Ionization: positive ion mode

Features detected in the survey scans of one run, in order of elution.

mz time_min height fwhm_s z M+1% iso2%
145.933 0.10 2.1e1 5 - - -
158.010 0.12 1.6e1 6 - - -
118.946 0.13 9.1e0 4 - - -
159.970 0.17 1.0e1 6 - - -
143.964 0.19 1.8e1 6 - - -
186.967 0.19 2.1e1 5 - - -
156.971 0.19 9.4e0 7 - - -
145.934 0.25 2.9e1 6 - - -
112.963 0.25 1.5e1 6 - - -
143.968 0.25 1.6e1 3 - - -
158.006 0.25 1.6e1 20 - - -
182.968 0.26 1.0e1 3 - - -
263.870 0.28 9.1e0 3 - - -
130.971 0.29 4.9e1 17 - - -
143.962 0.29 2.0e1 3 - - -
112.958 0.31 1.1e1 6 - - -
130.012 0.31 9.1e0 3 - - -
139.971 0.35 1.1e1 6 - - -
118.946 0.36 1.2e1 5 - - -
186.961 0.38 2.8e1 3 - - -
117.938 0.40 2.4e1 38 - - -
139.973 0.42 1.0e1 5 - - -
158.012 0.43 1.6e1 4 - - -
128.953 0.44 3.5e1 4 - - -
143.965 0.44 2.1e1 12 - - -
112.961 0.44 1.1e1 5 - - -
128.956 0.45 4.2e1 20 - - -
135.948 0.45 1.3e1 6 - - -
158.009 0.46 1.7e1 10 - - -
258.883 0.47 9.0e0 4 - - -
118.949 0.49 1.0e1 4 - - -
107.956 0.51 1.2e1 6 - - -
143.967 0.53 1.9e1 2 - - -
114.972 0.53 1.2e1 10 - - -
112.958 0.54 1.1e1 7 - - -
118.946 0.58 1.6e1 5 - - -
112.962 0.59 1.0e1 4 - - -
145.938 0.60 2.8e1 7 - - -
186.965 0.65 2.4e1 3 - - -
146.169 0.68 4.9e1 4 - - -
614.889 0.70 3.7e1 3 - - -
613.887 0.70 3.5e1 3 - - -
215.921 0.70 3.4e1 3 - - -
123.047 0.70 3.4e1 4 - - -
242.007 0.70 3.3e1 3 - - -
443.877 0.70 3.3e1 2 - - -
152.043 0.70 2.9e1 4 - - -
568.860 0.70 1.4e1 3 - - -
867.838 0.70 1.1e1 3 - - -
612.889 0.71 5.3e1 3 - - -
610.900 0.71 3.9e1 4 - - -
557.869 0.71 3.8e1 3 - - -
496.918 0.71 3.5e1 3 - - -
110.268 0.71 3.4e1 3 - - -
263.940 0.71 3.1e1 3 - - -
105.005 0.71 2.8e1 4 - - -
442.877 0.71 2.8e1 3 - - -
115.992 0.71 2.8e1 3 - - -
232.931 0.71 2.6e1 3 - - -
582.902 0.71 2.5e1 3 - - -
451.918 0.71 2.5e1 4 - - -
222.913 0.71 2.4e1 3 - - -
585.909 0.71 2.4e1 3 - - -
256.951 0.71 2.4e1 4 - - -
752.868 0.71 2.2e1 2 - - -
753.875 0.71 2.1e1 3 - - -
117.949 0.71 1.7e1 4 - - -
116.991 0.71 1.7e1 3 - - -
567.853 0.71 1.4e1 3 - - -
470.915 0.71 1.3e1 2 - - -
300.910 0.72 4.2e1 3 - - -
298.946 0.72 3.5e1 3 - - -
450.909 0.72 3.3e1 3 - - -
327.903 0.72 2.5e1 4 - - -
584.904 0.72 2.4e1 4 - - -
153.041 0.72 2.0e1 3 - - -
149.958 0.72 1.7e1 5 - - -
156.020 0.72 1.6e1 2 - - -
369.882 0.72 1.5e1 3 - - -
133.004 0.73 2.9e1 6 - - -
203.925 0.73 2.1e1 3 - - -
130.022 0.74 2.6e1 4 - - -
113.972 0.74 1.8e1 4 - - -
512.790 0.77 4.9e1 3 - - -
1020.538 0.79 4.7e1 2 - - -
1356.383 0.79 3.2e1 4 - - -
189.167 0.79 3.6e1 4 - - -
486.705 0.83 4.1e1 3 - - -
305.142 0.83 2.9e1 3 - - -
120.069 0.85 4.3e1 3 - - -
169.064 0.86 2.5e1 3 - - -
149.070 0.87 4.2e1 4 - - -
262.111 0.88 3.1e1 4 - - -
127.044 0.88 1.5e1 3 - - -
543.143 0.89 2.4e1 4 - - -
462.190 0.93 4.9e1 4 - - -
1578.506 0.93 3.6e1 2 - - -
120.071 0.93 2.1e1 5 - - -
1396.441 0.94 3.2e1 2 - - -
204.094 0.94 2.6e1 4 - - -
1568.012 0.94 2.3e1 2 - - -
219.102 0.94 2.2e1 5 - - -
696.229 0.95 5.2e1 3 - - -
1080.289 0.95 5.2e1 4 - - -
306.139 0.95 4.7e1 3 - - -
686.259 0.95 4.5e1 2 - - -
112.054 0.95 3.9e1 3 - - -
115.042 0.95 3.6e1 4 - - -
448.174 0.95 3.3e1 3 - - -
1226.396 0.95 3.0e1 2 - - -
713.201 0.96 5.2e1 3 - - -
134.048 0.96 4.8e1 4 - - -
152.061 0.96 4.4e1 3 - - -
414.058 0.96 3.9e1 5 - - -
525.673 0.96 3.2e1 2 - - -
157.019 0.96 2.5e1 4 - - -
775.144 0.96 4.8e1 4 - - -
337.098 0.96 4.6e1 4 - - -
146.097 0.96 2.9e1 3 - - -
664.125 0.96 2.5e1 3 - - -
370.093 0.96 2.2e1 4 - - -
106.054 0.96 1.8e1 4 - - -
129.022 0.96 1.3e1 5 - - -
276.000 0.97 5.1e1 2 - - -
837.144 0.97 5.0e1 3 - - -
797.133 0.97 4.7e1 4 - - -
1139.251 0.97 4.2e1 2 - - -
776.125 0.97 4.0e1 4 - - -
397.047 0.97 3.5e1 4 - - -
531.074 0.98 3.5e1 6 - - -
1179.276 0.98 1.4e1 3 - - -
265.019 0.99 3.4e1 5 - - -
433.025 0.99 3.2e1 4 - - -
805.191 0.99 2.2e1 5 - - -
264.027 1.00 2.3e1 5 - - -
890.058 1.00 1.1e1 3 - - -
463.064 1.01 1.9e1 3 - - -
897.089 1.01 1.8e1 4 - - -
509.037 1.01 1.0e1 3 - - -
495.021 1.02 4.4e1 2 - - -
306.009 1.02 2.6e1 3 - - -
368.006 1.03 1.6e1 7 - - -
277.042 1.07 4.3e1 6 - - -
145.056 1.07 1.4e1 4 - - -
384.077 1.07 1.3e1 3 - - -
148.063 1.08 3.4e1 7 - - -
130.971 1.08 1.5e1 5 - - -
451.058 1.09 9.1e0 5 - - -
129.024 1.10 1.4e1 6 - - -
157.020 1.11 2.9e1 8 - - -
334.978 1.11 2.1e1 4 - - -
143.038 1.11 1.4e1 13 - - -
363.004 1.12 1.8e1 5 - - -
231.976 1.12 1.7e1 4 - - -
333.972 1.12 1.4e1 8 - - -
143.959 1.12 1.1e1 8 - - -
495.020 1.12 2.0e1 4 - - -
395.001 1.13 1.4e1 8 - - -
396.041 1.14 3.1e1 4 - - -
133.063 1.15 2.0e1 5 - - -
175.129 1.16 1.7e1 4 - - -
325.060 1.16 8.7e0 5 - - -
277.036 1.17 3.3e1 5 - - -
127.045 1.20 1.4e1 5 - - -
202.958 1.20 1.3e1 3 - - -
514.133 1.21 2.7e1 2 - - -
383.081 1.21 1.7e1 4 - - -
141.025 1.21 1.5e1 4 - - -
128.956 1.22 2.7e1 23 - - -
275.999 1.23 2.4e1 7 - - -
143.968 1.23 9.1e0 6 - - -
152.061 1.26 5.3e1 4 - - -
136.065 1.26 2.6e1 4 - - -
114.972 1.26 8.8e0 6 - - -
405.983 1.28 9.1e0 5 - - -
356.163 1.29 1.6e1 2 - - -
189.044 1.29 2.2e1 9 - - -
157.022 1.29 1.9e1 7 - - -
101.027 1.29 1.4e1 3 - - -
129.025 1.29 1.3e1 4 - - -
112.053 1.30 3.0e1 2 - - -
147.080 1.30 1.8e1 5 - - -
127.040 1.30 1.3e1 9 - - -
115.042 1.31 1.9e1 5 - - -
189.050 1.31 1.9e1 5 - - -
124.044 1.32 4.0e1 4 - - -
130.056 1.32 1.9e1 4 - - -
133.065 1.32 1.7e1 6 - - -
337.102 1.33 1.0e1 4 - - -
148.064 1.34 2.0e1 7 - - -
125.028 1.34 2.5e1 6 - - -
227.020 1.35 2.8e1 5 - - -
222.069 1.35 1.8e1 4 - - -
243.990 1.35 1.6e1 5 - - -
170.017 1.35 9.0e0 4 - - -
158.966 1.36 3.0e1 16 - - -
461.982 1.36 2.5e1 5 - - -
113.029 1.38 3.3e1 7 - - -
143.965 1.38 1.0e1 8 - - -
381.091 1.39 3.0e1 4 - - -
102.058 1.39 9.1e0 3 - - -
104.058 1.40 2.3e1 2 - - -
186.965 1.40 1.3e1 4 - - -
111.033 1.40 1.1e1 5 - - -
260.973 1.40 8.1e0 8 - - -
337.092 1.41 1.2e1 3 - - -
152.058 1.41 1.1e1 4 - - -
130.972 1.44 2.4e1 18 - - -
285.952 1.44 1.7e1 3 - - -
195.954 1.45 1.2e1 4 - - -
115.041 1.45 1.0e1 8 - - -
102.054 1.45 9.1e0 4 - - -
189.048 1.46 1.2e1 7 - - -
433.030 1.47 2.9e1 3 - - -
320.150 1.47 1.8e1 5 - - -
212.956 1.47 1.7e1 4 - - -
403.982 1.47 1.2e1 5 - - -
187.030 1.48 3.4e1 3 - - -
123.014 1.48 3.3e1 5 - - -
588.078 1.49 1.3e1 4 - - -
130.055 1.50 3.4e1 4 - - -
189.125 1.50 3.2e1 3 - - -
147.034 1.50 3.1e1 4 - - -
568.147 1.50 2.8e1 4 - - -
335.948 1.50 2.1e1 5 - - -
406.155 1.50 1.6e1 4 - - -
440.990 1.51 4.0e1 4 - - -
189.130 1.51 3.9e1 3 - - -
187.115 1.51 3.0e1 3 - - -
415.099 1.51 2.0e1 4 - - -
674.179 1.51 1.9e1 2 - - -
643.189 1.51 1.6e1 5 - - -
145.053 1.51 1.2e1 6 - - -
261.065 1.51 1.1e1 4 - - -
514.121 1.51 1.0e1 4 - - -
483.019 1.51 4.7e1 3 - - -
482.004 1.51 3.8e1 4 - - -
157.018 1.51 3.7e1 4 - - -
259.047 1.51 2.3e1 4 - - -
203.057 1.51 1.1e1 6 - - -
272.573 1.51 9.1e0 3 - - -
287.984 1.52 2.1e1 4 - - -
229.157 1.53 3.0e1 5 - - -
348.078 1.53 2.7e1 5 - - -
148.068 1.54 1.3e1 3 - - -
263.014 1.54 9.7e0 4 - - -
346.132 1.55 2.2e1 5 - - -
381.086 1.55 1.6e1 4 - - -
158.965 1.57 4.9e1 12 - - -
117.939 1.57 1.0e1 3 - - -
114.973 1.59 2.0e1 3 - - -
164.077 1.59 1.0e1 6 - - -
130.053 1.60 4.5e1 7 - - -
170.086 1.61 1.2e1 6 - - -
130.972 1.62 3.4e1 5 - - -
143.965 1.62 1.2e1 5 - - -
211.972 1.63 2.3e1 4 - - -
113.967 1.64 3.1e1 10 - - -
120.072 1.64 1.2e1 3 - - -
128.954 1.65 3.0e1 11 - - -
323.091 1.67 1.1e1 3 - - -
202.963 1.67 9.1e0 4 - - -
139.003 1.68 1.2e1 4 - - -
114.978 1.69 1.2e1 4 - - -
277.034 1.70 1.0e1 5 - - -
381.087 1.70 1.0e1 7 - - -
139.031 1.70 8.6e0 6 - - -
143.965 1.72 2.0e1 10 - - -
186.963 1.73 1.9e1 5 - - -
143.962 1.73 1.6e1 6 - - -
322.594 1.75 2.5e1 7 - - -
145.934 1.77 1.6e1 6 - - -
117.939 1.78 1.5e1 7 - - -
139.009 1.78 9.0e0 5 - - -
158.965 1.79 5.0e1 6 - - -
538.125 1.80 1.3e1 4 - - -
514.136 1.81 4.5e1 3 1 23 -
130.054 1.82 4.9e1 7 - - -
128.957 1.82 3.4e1 9 - - -
113.970 1.82 2.7e1 11 - - -
331.066 1.82 1.8e1 3 - - -
313.576 1.82 1.6e1 3 - - -
158.007 1.83 1.2e1 4 - - -
238.981 1.83 9.1e0 3 - - -
594.169 1.88 1.0e1 3 - - -
484.121 1.89 4.3e1 5 - - -
355.081 1.89 3.9e1 2 - - -
189.962 1.89 3.6e1 3 - - -
152.064 1.89 3.0e1 3 - - -
666.074 1.89 2.2e1 4 - - -
199.947 1.89 1.3e1 3 - - -
290.984 1.89 5.0e1 2 - - -
217.958 1.89 3.1e1 4 - - -
323.087 1.89 1.1e1 4 - - -
104.108 1.89 1.0e1 3 - - -
221.102 1.90 2.4e1 5 - - -
170.051 1.92 3.9e1 3 1 10 -
322.090 1.92 2.8e1 2 - - -
142.054 1.92 1.7e1 2 - - -
111.027 1.92 1.4e1 7 - - -
112.960 1.92 8.5e0 5 - - -
145.937 1.94 1.3e1 5 - - -
114.971 1.95 1.5e1 4 - - -
462.269 1.95 1.4e1 4 - - -
121.069 1.98 5.0e1 3 - - -
122.074 1.98 9.1e0 3 - - -
241.159 1.99 2.2e1 6 - - -
411.022 1.99 1.8e1 2 - - -
141.963 2.00 5.2e1 14 - - -
117.938 2.00 1.1e1 5 - - -
111.026 2.02 2.0e1 4 - - -
116.072 2.04 1.5e1 7 - - -
447.212 2.05 3.8e1 2 - - -
137.053 2.05 1.0e1 4 - - -
139.031 2.08 1.1e1 4 - - -
326.186 2.09 1.0e1 2 - - -
130.009 2.10 1.4e1 4 - - -
186.965 2.11 1.8e1 8 - - -
139.026 2.11 1.5e1 6 - - -
322.091 2.13 1.1e1 6 - - -
335.166 2.14 1.2e1 3 - - -
422.120 2.15 4.3e1 3 - - -
478.112 2.17 2.0e1 5 - - -
143.965 2.17 1.4e1 4 - - -
130.009 2.17 1.3e1 4 - - -
102.019 2.18 9.1e0 9 - - -
481.106 2.19 2.0e1 4 - - -
117.939 2.19 1.4e1 11 - - -
111.987 2.19 9.5e0 6 - - -
128.957 2.20 4.4e1 9 - - -
221.093 2.20 3.3e1 3 - - -
186.962 2.20 2.3e1 6 - - -
569.149 2.20 2.2e1 3 - - -
112.961 2.20 1.3e1 7 - - -
111.022 2.21 2.0e1 13 - - -
132.102 2.21 1.3e1 4 - - -
158.007 2.22 2.8e1 3 - - -
111.981 2.23 1.3e1 6 - - -
102.013 2.25 9.1e0 5 - - -
161.081 2.26 1.1e1 3 - - -
128.953 2.28 3.5e1 9 - - -
139.034 2.28 1.3e1 5 - - -
141.963 2.30 4.9e1 12 - - -
540.143 2.31 1.1e1 4 - - -
102.013 2.33 1.1e1 8 - - -
112.963 2.33 1.3e1 6 - - -
113.969 2.34 5.0e1 4 - - -
186.960 2.34 2.5e1 3 - - -
169.053 2.36 2.3e1 3 - - -
158.010 2.37 2.5e1 8 - - -
345.152 2.37 1.3e1 3 - - -
322.094 2.37 1.0e1 3 - - -
111.025 2.38 2.7e1 6 - - -
154.999 2.38 8.8e0 4 - - -
215.147 2.39 1.3e1 7 - - -
117.938 2.39 1.2e1 5 - - -
113.967 2.40 4.7e1 12 - - -
154.986 2.40 8.9e0 7 - - -
130.971 2.41 4.5e1 29 - - -
423.146 2.41 1.1e1 2 - - -
121.088 2.43 1.8e1 3 - - -
128.955 2.44 4.3e1 26 - - -
142.965 2.45 1.0e1 4 - - -
138.057 2.46 3.5e1 2 - - -
186.962 2.46 2.4e1 8 - - -
115.965 2.46 1.1e1 2 - - -
247.133 2.47 4.2e1 4 - - -
114.970 2.48 1.7e1 3 - - -
130.973 2.49 4.0e1 4 - - -
112.964 2.49 1.2e1 3 - - -
103.058 2.55 4.1e1 3 - - -
120.353 2.55 1.6e1 2 - - -
156.971 2.59 8.6e0 9 - - -
111.022 2.61 2.4e1 4 - - -
295.142 2.62 1.7e1 3 - - -
117.936 2.62 1.1e1 3 - - -
172.001 2.63 8.8e0 2 - - -
371.013 2.66 2.5e1 3 - - -
115.966 2.66 9.1e0 5 - - -
261.043 2.66 1.4e1 3 - - -
385.123 2.66 9.1e0 3 - - -
112.963 2.69 1.5e1 2 - - -
102.020 2.71 9.8e0 5 - - -
158.010 2.73 2.4e1 4 - - -
173.136 2.73 1.0e1 4 - - -
113.967 2.75 5.1e1 16 - - -
279.145 2.76 1.4e1 3 - - -
156.969 2.78 1.0e1 3 - - -
130.014 2.79 1.2e1 11 - - -
117.937 2.81 1.0e1 4 - - -
139.027 2.82 8.1e0 4 - - -
141.963 2.83 3.9e1 29 - - -
115.965 2.83 1.2e1 7 - - -
100.512 2.83 1.0e1 3 - - -
138.059 2.83 9.1e0 3 - - -
145.934 2.87 1.4e1 7 - - -
231.179 2.90 2.6e1 4 - - -
319.142 2.93 5.1e1 3 - - -
350.070 2.93 3.4e1 3 - - -
111.024 2.93 2.7e1 18 - - -
